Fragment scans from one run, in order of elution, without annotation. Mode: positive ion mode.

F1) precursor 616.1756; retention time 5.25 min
89.059:0.09 102.066:0.08 124.080:0.15 133.087:0.20 221.138:0.09
225.928:0.08 232.917:0.08 243.941:0.15 245.935:0.36 246.922:0.20
247.930:0.10 265.943:0.09 274.931:0.11 287.946:0.18 329.953:0.08
331.951:0.15 393.963:0.09 413.977:0.16 455.988:0.18 457.985:0.09
477.983:0.11 497.142:0.16 498.150:0.20 540.003:0.13 557.157:0.35
558.160:0.19 614.167:0.10 616.174:1.00

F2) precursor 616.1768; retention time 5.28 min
89.059:0.07 124.080:0.04 133.084:0.04 146.094:0.04 177.113:0.04
212.914:0.03 243.944:0.06 245.936:0.05 246.921:0.05 247.932:0.07
267.940:0.05 269.936:0.03 274.931:0.04 287.948:0.05 331.953:0.03
351.962:0.03 393.969:0.05 413.974:0.04 475.992:0.03 497.143:0.06
498.150:0.21 499.147:0.06 540.005:0.06 557.160:0.26 558.169:0.08
559.167:0.05 614.172:0.08 616.176:1.00

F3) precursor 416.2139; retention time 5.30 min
119.085:1.00 120.089:0.17 135.080:0.16

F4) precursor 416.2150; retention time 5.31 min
103.049:0.03 107.080:0.03 119.085:1.00 120.087:0.12 129.051:0.04
135.080:0.24 136.081:0.03 357.152:0.03 401.220:0.03

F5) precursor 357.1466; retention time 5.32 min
85.099:0.07 161.126:0.06 175.147:0.06 187.149:0.12 199.074:0.06
237.181:0.08 261.181:0.05 263.164:0.04 302.210:0.06 314.200:0.11
332.204:0.15 333.198:0.08 341.245:0.06 355.248:0.13 357.147:1.00

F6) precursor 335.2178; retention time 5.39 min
87.045:0.06 121.054:0.05 121.991:0.08 125.097:0.05 189.156:0.05
195.117:0.06 222.224:0.08 248.040:0.05 273.156:0.07 277.134:0.06
315.131:0.05 319.282:0.06 333.226:0.08 335.221:1.00

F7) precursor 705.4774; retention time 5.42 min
89.058:0.12 121.100:0.05 133.087:0.07 135.116:0.04 147.115:0.04
149.131:0.12 155.105:0.04 177.110:0.04 181.121:0.07 189.158:0.04
195.135:0.06 199.123:0.04 201.164:0.08 207.134:0.04 221.140:0.04
235.171:0.04 247.165:0.03 254.155:0.03 261.186:0.08 275.198:0.04
296.253:0.03 339.265:0.06 357.278:1.00 358.280:0.28 373.120:0.04
375.288:0.12 685.431:0.04 702.400:0.04

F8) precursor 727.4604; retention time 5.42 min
89.061:0.10 124.082:0.07 166.089:0.07 177.110:0.07 179.127:0.06
190.118:0.07 229.151:0.07 243.139:0.07 251.140:0.07 280.161:0.06
296.184:0.07 297.155:0.07 300.195:0.08 337.222:0.07 357.280:0.19
358.285:0.08 397.264:0.08 415.285:1.00 416.282:0.45 417.285:0.10
421.669:0.12 433.301:0.29 434.314:0.07 581.278:0.08 703.274:0.10
724.437:0.07 724.483:0.07 725.328:0.20

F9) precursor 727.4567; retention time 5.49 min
89.060:0.04 357.280:0.05 358.281:0.04 415.282:1.00 416.285:0.31
417.289:0.04 433.297:0.15 434.293:0.05 727.448:0.05

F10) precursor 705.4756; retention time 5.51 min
109.106:0.03 121.099:0.04 124.081:0.03 147.118:0.05 163.148:0.05
195.136:0.04 215.179:0.05 217.196:0.05 221.154:0.04 261.187:0.03
265.167:0.04 321.256:0.04 339.266:0.11 357.279:1.00 358.279:0.35
371.164:0.07 375.291:0.05 376.295:0.03 405.232:0.03 645.300:0.04
703.384:0.04

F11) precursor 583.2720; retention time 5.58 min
89.058:0.13 101.059:0.05 102.068:0.08 124.083:0.08 133.084:0.05
146.095:0.04 155.096:0.04 160.117:0.05 177.113:0.04 201.165:0.08
210.113:0.05 239.246:0.05 261.186:0.04 312.178:0.05 341.212:0.05
343.186:0.10 401.230:0.08 403.206:0.07 404.208:0.06 461.260:0.09
463.226:0.09 511.858:0.05 521.272:0.17 523.254:0.17 524.250:0.06
558.027:0.04 581.291:0.32 583.278:1.00

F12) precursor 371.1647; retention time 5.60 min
122.028:0.09 130.083:0.12 189.961:0.05 193.101:0.06 194.082:0.06
215.179:0.06 224.083:0.05 329.198:0.06 345.012:0.08 346.218:0.05
346.275:0.05 349.214:0.06 354.161:0.11 355.937:0.08 362.184:0.05
367.416:0.05 367.651:0.06 369.276:0.18 371.166:1.00

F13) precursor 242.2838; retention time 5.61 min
85.105:0.12 152.066:0.08 179.070:0.05 179.110:0.05 185.117:0.05
191.109:0.08 223.172:0.06 242.286:1.00

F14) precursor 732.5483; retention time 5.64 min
117.090:0.36 133.088:0.33 135.078:0.12 175.134:0.14 177.113:0.21
185.137:0.12 233.176:0.36 254.141:0.15 266.072:0.14 283.207:0.16
351.134:0.17 371.168:0.19 405.182:0.13 416.224:0.22 478.252:0.17
481.729:0.14 491.265:0.27 501.240:0.15 563.260:0.13 570.386:0.14
583.336:0.16 587.250:0.15 617.657:0.14 624.060:0.13 668.422:0.13
669.304:0.15 729.937:0.16 732.557:1.00

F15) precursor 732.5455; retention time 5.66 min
97.985:0.14 117.089:0.41 146.098:0.24 151.143:0.12 175.134:0.18
185.156:0.13 190.121:0.12 193.108:0.15 199.167:0.12 204.040:0.13
221.120:0.12 221.147:0.16 233.173:0.35 297.180:0.20 349.093:0.13
357.215:0.13 371.160:0.23 372.712:0.13 396.251:0.15 401.178:0.16
419.168:0.14 543.360:0.17 620.350:0.11 659.775:0.12 715.495:0.18
716.537:0.23 729.319:0.17 732.552:1.00

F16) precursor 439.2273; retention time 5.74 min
93.070:0.08 105.070:0.06 107.085:0.07 120.081:0.07 123.099:0.07
128.035:0.13 136.111:0.06 177.002:0.07 177.166:0.11 190.164:0.06
211.129:0.05 227.076:0.07 229.209:0.07 260.173:0.05 275.160:0.06
317.220:0.15 318.200:0.08 325.108:0.06 338.801:0.06 365.929:0.07
371.152:0.07 377.222:0.06 378.232:0.11 379.209:0.12 423.326:0.11
437.253:0.17 437.345:0.06 439.228:1.00

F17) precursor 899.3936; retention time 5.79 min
89.057:0.08 89.113:0.08 133.086:0.08 139.112:0.07 145.063:0.06
183.115:0.06 237.013:0.06 249.125:0.08 277.196:0.08 338.224:0.15
355.203:0.06 391.340:0.06 413.786:0.09 487.309:0.06 498.241:0.07
608.219:0.08 633.217:0.06 725.857:0.07 756.817:0.10 780.338:0.07
795.094:0.08 814.157:0.08 839.369:0.14 840.356:0.07 840.398:0.11
897.416:0.17 897.823:0.07 899.398:1.00

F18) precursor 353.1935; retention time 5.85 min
81.068:0.05 83.013:0.06 88.089:0.05 91.054:0.04 95.089:0.06
109.096:0.04 121.050:0.06 123.119:0.04 151.148:0.13 163.139:0.05
191.170:0.03 195.112:0.10 207.108:0.04 216.896:0.06 227.153:0.06
257.073:0.03 291.203:0.05 293.169:0.12 331.305:0.11 351.050:0.04
351.219:0.12 353.195:1.00

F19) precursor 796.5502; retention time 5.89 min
121.068:0.03 125.103:0.03 143.084:0.02 149.094:0.03 177.111:0.05
201.110:0.03 223.154:0.03 225.044:0.03 234.080:0.03 235.116:0.04
298.178:0.05 302.175:0.03 309.241:0.03 359.092:0.03 535.914:0.03
606.977:0.03 626.422:0.03 630.255:0.02 679.054:0.03 687.118:0.02
701.397:0.03 704.392:0.03 715.521:0.04 735.413:0.03 793.491:0.04
794.367:0.03 794.780:0.03 796.544:1.00

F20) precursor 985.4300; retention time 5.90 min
81.067:0.06 133.104:0.13 134.107:0.07 135.077:0.07 167.086:0.08
169.101:0.06 171.114:0.07 184.092:0.06 185.134:0.06 188.101:0.06
221.136:0.06 247.855:0.09 473.295:0.07 644.011:0.15 645.000:0.07
677.413:0.08 745.332:0.06 865.385:0.09 869.447:0.09 886.547:0.07
924.957:0.07 925.396:0.25 927.411:0.06 964.149:0.07 969.461:0.07
981.502:0.08 983.464:0.10 985.420:1.00

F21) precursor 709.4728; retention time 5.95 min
81.959:0.03 84.080:0.02 89.061:0.06 158.098:0.02 179.120:0.02
221.139:0.03 306.228:0.02 340.138:0.02 349.182:0.03 371.164:0.07
379.265:0.03 385.140:0.02 385.181:0.14 392.297:0.02 520.821:0.02
529.282:0.03 532.894:0.02 587.393:0.02 649.339:0.02 678.717:0.02
694.711:0.02 698.096:0.02 705.920:0.02 706.536:0.06 707.365:0.08
707.448:0.11 707.524:0.03 709.472:1.00

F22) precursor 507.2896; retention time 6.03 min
119.082:0.09 133.067:0.11 135.115:0.07 138.097:0.14 195.127:0.11
198.153:0.10 221.136:0.13 227.181:0.07 234.194:0.08 247.214:0.07
264.271:0.08 265.184:0.07 297.193:0.08 297.239:0.10 323.159:0.09
330.215:0.10 341.222:0.09 379.169:0.11 447.339:0.12 453.202:0.22
455.256:0.08 456.202:0.17 468.298:0.08 477.273:0.09 481.261:0.09
505.319:0.11 505.384:0.10 507.293:1.00

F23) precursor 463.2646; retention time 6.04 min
109.102:0.07 117.065:0.10 123.117:0.07 149.138:0.08 151.110:0.11
205.191:0.06 211.095:0.06 223.178:0.07 240.982:0.07 246.128:0.06
347.214:0.07 384.167:0.07 401.201:0.06 407.267:0.11 416.170:0.08
418.216:0.06 424.216:0.08 433.195:0.14 434.191:0.13 435.197:0.06
438.055:0.07 438.198:0.06 439.202:0.07 441.241:0.06 444.287:0.06
460.317:0.14 460.376:0.07 463.263:1.00

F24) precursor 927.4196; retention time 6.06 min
177.108:0.08 263.145:0.07 267.168:0.07 386.175:0.11 487.308:0.06
628.360:0.06 634.694:0.07 686.335:0.07 687.339:0.18 701.735:0.09
746.838:0.06 747.356:0.13 805.414:0.07 807.374:0.07 807.533:0.06
808.379:0.07 826.548:0.10 859.745:0.07 865.419:0.06 867.418:0.07
868.408:0.11 886.008:0.06 923.432:0.07 923.518:0.09 924.482:0.11
925.439:0.35 925.570:0.07 927.427:1.00

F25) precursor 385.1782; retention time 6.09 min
79.055:0.04 115.058:0.07 130.089:0.06 133.064:0.02 133.097:0.05
134.067:0.04 147.107:0.03 211.050:0.04 231.068:0.03 235.128:0.05
278.986:0.03 342.220:0.08 347.251:0.03 359.213:0.05 360.231:0.08
368.208:0.06 383.215:0.03 383.282:0.05 383.341:0.03 385.179:1.00

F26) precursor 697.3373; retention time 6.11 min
89.057:0.08 101.059:0.07 125.085:0.07 133.083:0.11 135.081:0.06
147.114:0.07 245.194:0.10 254.141:0.05 279.168:0.05 287.194:0.07
385.175:0.06 397.234:0.07 455.270:0.06 455.936:0.06 504.337:0.06
519.279:0.07 555.319:0.06 577.302:0.12 578.294:0.08 604.333:0.06
635.335:0.15 637.320:0.17 638.320:0.13 677.429:0.06 687.925:0.06
695.244:0.07 695.359:0.63 697.345:1.00

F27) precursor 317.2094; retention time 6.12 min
208.182:0.02 211.151:0.02 223.205:0.03 223.779:0.03 254.249:0.14
255.247:0.02 274.275:0.04 281.237:0.03 286.177:0.02 295.032:0.02
297.116:0.03 297.181:0.02 313.670:0.03 317.207:1.00

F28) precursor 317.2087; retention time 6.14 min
125.106:0.05 172.090:0.08 213.112:0.05 220.212:0.04 237.811:0.08
254.251:0.30 289.102:0.05 313.802:0.03 315.201:0.04 317.207:1.00

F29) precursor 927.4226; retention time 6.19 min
122.065:0.06 167.085:0.04 177.115:0.05 197.134:0.04 227.186:0.06
229.160:0.05 290.185:0.04 337.204:0.05 355.224:0.06 388.177:0.04
425.268:0.04 468.991:0.04 485.286:0.05 507.272:0.04 538.330:0.05
631.414:0.05 685.345:0.05 687.336:0.09 758.908:0.05 808.385:0.05
867.389:0.18 868.408:0.09 923.078:0.09 923.573:0.04 925.096:0.05
925.450:0.12 925.559:0.18 927.425:1.00

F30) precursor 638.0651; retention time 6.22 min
85.099:0.25 87.042:0.19 89.059:0.90 117.091:0.15 121.064:0.24
133.085:1.00 144.077:0.16 165.092:0.22 166.090:0.19 177.111:0.62
210.117:0.17 221.137:0.27 232.130:0.15 247.206:0.39 254.142:0.29
265.163:0.15 291.229:0.20 309.176:0.14 407.204:0.22 451.227:0.24
495.254:0.17 630.727:0.17 632.042:0.20 632.383:0.16 632.718:0.15
636.078:0.49 636.406:0.52 638.059:0.86

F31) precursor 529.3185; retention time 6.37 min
85.102:0.05 89.059:0.14 121.063:0.06 127.146:0.03 133.085:0.20
165.092:0.08 175.097:0.07 177.111:0.17 190.120:0.04 199.126:0.06
210.117:0.04 221.138:0.08 227.199:0.03 232.131:0.03 235.140:0.03
247.203:0.04 265.165:0.03 291.229:0.09 407.199:0.03 455.258:0.06
455.765:0.05 495.255:0.04 518.324:0.05 518.830:0.07 526.848:0.12
527.286:0.03 527.338:0.09 529.318:1.00

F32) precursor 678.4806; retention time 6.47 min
89.058:0.29 103.037:0.08 115.057:0.09 121.062:0.06 133.085:0.23
147.079:0.10 166.086:0.06 177.112:0.15 193.129:0.05 210.125:0.06
247.205:0.13 261.219:0.06 265.167:0.08 291.232:0.34 305.252:0.06
335.254:0.14 382.022:0.06 503.278:0.05 535.324:0.06 537.987:0.06
541.985:0.06 661.444:0.15 675.385:0.10 675.463:0.09 675.897:0.06
676.380:0.10 676.423:0.08 678.482:1.00

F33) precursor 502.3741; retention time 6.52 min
85.102:0.34 87.046:0.11 89.058:0.51 99.079:0.09 99.110:0.12
121.064:0.21 133.085:0.25 155.065:0.10 155.182:0.09 177.109:0.29
199.087:0.12 209.123:0.16 210.113:0.11 232.144:0.14 247.206:0.49
271.154:0.11 291.235:0.28 333.189:0.17 359.209:0.68 360.209:0.14
373.194:0.10 439.469:0.10 444.178:0.10 460.808:0.10 485.291:0.10
485.352:1.00 486.358:0.40 502.376:0.70

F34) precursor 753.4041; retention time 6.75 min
83.084:0.04 133.102:0.07 149.100:0.03 155.098:0.04 159.118:0.06
166.090:0.07 178.115:0.04 243.154:0.04 265.163:0.05 270.173:0.03
291.232:0.03 390.202:0.03 453.299:0.04 454.300:0.03 513.328:0.05
514.323:0.03 573.344:0.10 633.371:0.12 634.354:0.06 668.489:0.05
693.398:0.16 694.383:0.11 750.181:0.04 750.442:0.06 751.384:0.09
751.446:0.07 751.512:0.43 753.406:1.00

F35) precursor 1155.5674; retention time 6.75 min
184.171:0.10 185.027:0.08 253.195:0.12 291.209:0.11 338.245:0.09
635.648:0.09 695.423:0.08 794.460:0.08 795.444:0.17 803.391:0.08
828.906:0.08 856.485:0.09 858.614:0.10 912.546:0.09 915.469:0.12
975.491:0.13 1007.520:0.08 1025.938:0.09 1035.523:0.16 1036.519:0.25
1061.065:0.08 1094.578:0.09 1095.530:0.35 1096.545:0.13 1097.548:0.11
1153.574:0.47 1153.728:0.08 1155.562:1.00

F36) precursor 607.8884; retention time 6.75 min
89.059:0.46 97.105:0.17 119.081:0.17 133.085:0.61 155.132:0.18
167.095:0.18 177.112:0.29 188.106:0.36 190.818:0.28 210.121:0.39
224.135:0.17 271.263:0.19 282.279:0.19 298.176:0.40 301.217:0.22
347.171:0.21 347.948:0.18 473.272:0.19 485.211:0.17 551.343:0.24
581.865:0.17 596.394:0.46 604.855:0.29 604.901:0.78 605.404:0.42
605.433:0.54 605.916:0.29 607.894:1.00

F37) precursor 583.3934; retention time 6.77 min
89.058:0.11 107.083:0.03 117.090:0.04 133.087:0.09 155.101:0.05
177.110:0.15 199.121:0.03 210.120:0.10 221.145:0.04 259.211:0.05
289.180:0.03 315.283:0.04 345.248:0.05 401.265:0.11 431.265:0.05
461.281:0.10 521.313:0.18 522.326:0.04 569.320:0.03 574.371:0.06
574.865:0.04 581.329:1.00

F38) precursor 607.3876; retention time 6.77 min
89.058:0.28 122.061:0.18 131.088:0.11 133.085:0.38 155.104:0.11
166.081:0.17 199.128:0.17 202.019:0.12 221.138:0.29 249.168:0.11
261.224:0.17 301.216:0.27 304.937:0.11 325.277:0.14 407.201:0.12
436.276:0.15 551.315:0.14 584.689:0.12 596.403:0.18 596.895:0.12
597.391:0.13 603.871:0.11 604.446:0.20 604.913:0.12 605.113:0.15
605.367:0.17 605.429:0.39 607.383:1.00

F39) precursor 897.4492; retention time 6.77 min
112.076:0.05 143.071:0.05 168.108:0.05 169.098:0.06 171.142:0.05
185.134:0.07 188.111:0.04 199.144:0.05 250.198:0.05 278.187:0.05
389.237:0.05 403.980:0.05 537.323:0.06 656.369:0.05 657.365:0.08
717.376:0.09 777.408:0.12 837.419:0.15 838.431:0.06 839.442:0.10
839.619:0.05 853.909:0.05 894.022:0.07 894.479:0.07 895.465:0.18
895.549:0.05 895.611:0.13 897.450:1.00

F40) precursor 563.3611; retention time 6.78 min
85.099:0.05 89.058:0.12 109.102:0.05 133.085:0.07 155.097:0.07
166.086:0.04 177.112:0.15 188.099:0.06 221.137:0.03 232.127:0.03
265.167:0.03 271.263:0.03 276.152:0.03 298.165:0.04 315.284:0.04
374.922:0.03 375.203:0.03 461.267:0.04 500.322:0.03 552.366:0.06
552.865:0.03 560.410:0.05 560.829:0.08 560.879:0.14 561.344:0.05
561.395:0.08 561.830:0.04 563.360:1.00

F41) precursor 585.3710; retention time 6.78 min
87.048:0.07 89.058:0.13 133.084:0.24 165.092:0.05 166.088:0.05
177.111:0.24 199.092:0.06 202.101:0.05 223.128:0.05 232.130:0.07
307.853:0.06 377.211:0.04 385.195:0.04 405.235:0.04 405.303:0.04
419.220:0.04 429.273:0.05 462.291:0.11 522.304:0.09 574.383:0.10
574.887:0.05 582.333:0.45 582.433:0.05 582.914:0.05 583.095:0.07
583.352:0.19 583.400:0.16 585.373:1.00

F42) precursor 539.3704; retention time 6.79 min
85.100:0.35 89.059:0.81 102.068:0.37 133.084:1.00 142.023:0.20
166.088:0.36 177.112:0.65 210.116:0.19 227.234:0.24 243.160:0.25
254.142:0.27 265.163:0.25 276.154:0.34 287.146:0.18 289.158:0.20
295.695:0.17 333.187:0.29 341.953:0.20 342.759:0.17 357.157:0.15
364.780:0.18 367.262:0.18 429.259:0.17 527.885:0.22 530.350:0.47
530.856:0.18 531.355:0.30 539.371:0.64

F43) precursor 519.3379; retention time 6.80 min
85.103:0.04 89.059:0.28 113.135:0.03 117.090:0.04 131.072:0.05
133.085:0.33 144.076:0.11 175.133:0.04 177.112:0.15 183.209:0.05
188.104:0.05 199.125:0.06 210.115:0.06 232.058:0.04 232.130:0.08
243.152:0.07 254.145:0.06 263.152:0.05 271.262:0.03 389.273:0.04
417.237:0.10 417.733:0.08 500.380:0.05 508.346:0.12 508.843:0.13
516.851:0.12 517.361:0.12 519.332:1.00

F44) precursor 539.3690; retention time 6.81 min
83.084:0.22 85.099:0.57 89.058:0.80 97.102:0.26 102.065:0.27
117.092:0.28 124.080:0.23 133.085:0.57 177.108:0.33 232.130:0.45
243.031:0.34 254.147:0.47 266.174:0.28 315.291:0.31 346.251:0.24
356.250:0.22 376.197:0.38 439.257:0.66 439.757:0.32 530.356:1.00
530.853:0.43 536.208:0.30 539.366:0.84

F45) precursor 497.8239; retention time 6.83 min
89.060:0.35 133.085:0.29 144.075:0.07 163.150:0.05 177.109:0.17
178.114:0.05 183.209:0.05 188.103:0.09 210.117:0.06 254.153:0.04
259.244:0.05 276.156:0.05 315.238:0.06 344.194:0.04 375.252:0.10
376.256:0.07 395.228:0.12 395.734:0.06 396.233:0.08 435.267:0.10
436.277:0.09 486.327:0.08 494.816:0.05 494.851:0.05 495.229:0.09
495.293:0.75 496.302:0.27 497.823:1.00

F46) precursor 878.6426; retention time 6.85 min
85.102:0.03 87.042:0.09 89.058:0.22 99.115:0.05 117.090:0.06
131.068:0.07 133.086:0.36 143.087:0.03 144.074:0.03 177.111:0.24
183.212:0.13 221.142:0.04 243.114:0.04 261.907:0.04 271.263:0.07
311.263:0.03 315.292:0.04 327.211:0.03 335.271:0.03 349.183:0.04
432.770:0.03 505.311:0.04 695.462:0.03 732.111:0.03 858.935:0.03
861.615:0.03 875.547:0.05 878.645:1.00

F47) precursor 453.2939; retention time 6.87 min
83.084:0.02 89.058:0.06 94.074:0.01 124.079:0.01 133.084:0.07
144.076:0.04 153.084:0.02 166.087:0.06 170.050:0.01 177.111:0.04
184.153:0.02 188.104:0.05 210.114:0.05 227.233:0.01 232.129:0.05
279.208:0.01 289.165:0.02 323.232:0.01 329.188:0.02 351.201:0.05
391.208:0.02 442.313:0.05 442.791:0.03 450.529:0.02 451.302:0.02
453.295:1.00

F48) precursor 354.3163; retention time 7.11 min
91.067:0.10 95.015:0.26 97.098:0.11 101.041:0.08 107.052:0.09
117.073:0.59 119.084:0.09 131.087:0.28 135.086:0.07 147.079:0.06
167.077:0.08 177.130:0.08 193.118:0.07 213.179:0.11 244.276:0.11
251.283:0.08 256.059:0.09 256.258:0.07 296.290:0.15 312.240:0.10
313.293:0.15 325.858:0.09 331.296:1.00 332.303:0.11 349.314:0.06
350.314:0.06 352.219:0.12 354.315:0.33

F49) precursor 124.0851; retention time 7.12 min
83.062:0.07 124.087:1.00

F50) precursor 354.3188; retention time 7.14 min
75.025:0.09 81.068:0.08 94.072:0.07 97.099:0.07 113.078:0.07
128.111:0.07 131.087:0.12 133.095:0.08 134.012:0.10 135.083:0.18
137.138:0.12 149.096:0.08 158.982:0.06 161.095:0.09 195.101:0.08
243.803:0.07 254.243:0.08 287.195:0.07 294.154:0.10 313.287:0.35
321.279:0.08 331.302:1.00 332.307:0.44 336.333:0.07 338.337:0.32
339.364:0.08 349.302:0.09 354.317:0.18

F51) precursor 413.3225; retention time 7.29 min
84.072:0.06 125.131:0.07 129.106:0.04 177.108:0.08 295.247:0.05
317.253:0.05 353.264:0.04 372.259:0.05 397.306:0.04 404.271:0.04
409.700:0.04 411.201:0.05 411.359:0.06 413.320:1.00

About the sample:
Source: Homo sapiens
Instrument: maXis
Study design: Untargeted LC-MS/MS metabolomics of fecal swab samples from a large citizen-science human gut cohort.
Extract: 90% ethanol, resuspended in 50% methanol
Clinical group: unhealthy (not otherwise specified)
Material: feces
Project: AmericanGut3K dataset
Repository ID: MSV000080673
